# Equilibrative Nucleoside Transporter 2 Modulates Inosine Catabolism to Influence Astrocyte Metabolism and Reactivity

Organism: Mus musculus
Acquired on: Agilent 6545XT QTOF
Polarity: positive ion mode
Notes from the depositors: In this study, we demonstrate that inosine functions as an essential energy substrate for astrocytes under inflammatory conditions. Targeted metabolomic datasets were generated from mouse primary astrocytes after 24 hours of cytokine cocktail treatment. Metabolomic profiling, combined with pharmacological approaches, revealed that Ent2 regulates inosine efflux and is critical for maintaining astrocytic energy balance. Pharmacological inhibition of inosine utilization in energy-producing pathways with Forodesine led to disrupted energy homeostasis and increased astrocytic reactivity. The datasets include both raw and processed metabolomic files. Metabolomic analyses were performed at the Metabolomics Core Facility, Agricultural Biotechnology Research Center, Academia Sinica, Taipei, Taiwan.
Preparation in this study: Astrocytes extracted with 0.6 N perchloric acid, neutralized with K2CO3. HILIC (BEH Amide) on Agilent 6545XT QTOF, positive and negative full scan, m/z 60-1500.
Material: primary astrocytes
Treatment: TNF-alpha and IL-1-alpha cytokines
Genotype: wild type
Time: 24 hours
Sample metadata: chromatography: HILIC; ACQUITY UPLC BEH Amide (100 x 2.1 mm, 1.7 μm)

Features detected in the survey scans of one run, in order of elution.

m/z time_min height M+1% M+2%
99.044 15.32 5.2e2 - -
146.925 15.32 4.3e2 - -
77.038 15.32 3.5e2 - -
81.913 15.32 2.4e2 - -
234.917 15.34 3.2e2 - -
104.071 15.34 2.5e2 - -
149.023 15.36 4.3e2 - -
77.038 15.41 3.7e2 - -
117.110 15.41 3.0e2 - -
104.071 15.42 2.8e2 - -
225.131 15.43 2.7e2 - -
234.917 15.44 3.1e2 - -
241.002 15.45 3.0e2 - -
121.101 15.46 3.9e2 - -
169.085 15.46 3.5e2 - -
74.096 15.47 3.3e2 - -
222.112 15.48 4.1e2 - -
139.095 15.49 3.5e2 - -
372.829 15.51 2.7e2 - -
99.977 15.52 4.2e2 - -
101.008 15.52 3.7e2 - -
125.025 15.55 3.2e2 - -
73.084 15.56 4.0e2 - -
102.968 15.56 2.8e2 - -
391.284 15.57 2.7e2 - -
241.002 15.59 2.6e2 - -
399.346 15.60 3.6e2 - -
91.054 15.60 3.5e2 - -
183.102 15.60 2.6e2 - -
78.956 15.61 3.1e2 - -
152.070 15.63 4.3e2 - -
101.008 15.63 3.9e2 - -
225.132 15.65 3.5e2 - -
109.101 15.66 3.1e2 - -
115.076 15.68 4.0e2 - -
139.075 15.68 3.9e2 - -
96.080 15.70 3.3e2 - -
162.899 15.71 2.9e2 - -
82.914 15.71 2.7e2 - -
99.978 15.72 4.7e2 - -
153.138 15.73 3.8e2 - -
93.070 15.74 3.4e2 - -
372.829 15.74 3.2e2 - -
82.065 15.78 3.6e2 - -
74.096 15.79 3.2e2 - -
162.898 15.81 3.0e2 - -
139.074 15.82 2.8e2 - -
225.131 15.86 3.1e2 - -
127.074 15.86 3.1e2 - -
91.054 15.88 2.8e2 - -
99.972 15.89 3.4e2 - -
99.977 15.92 4.2e2 - -
93.070 15.94 4.0e2 - -
81.913 15.95 2.7e2 - -
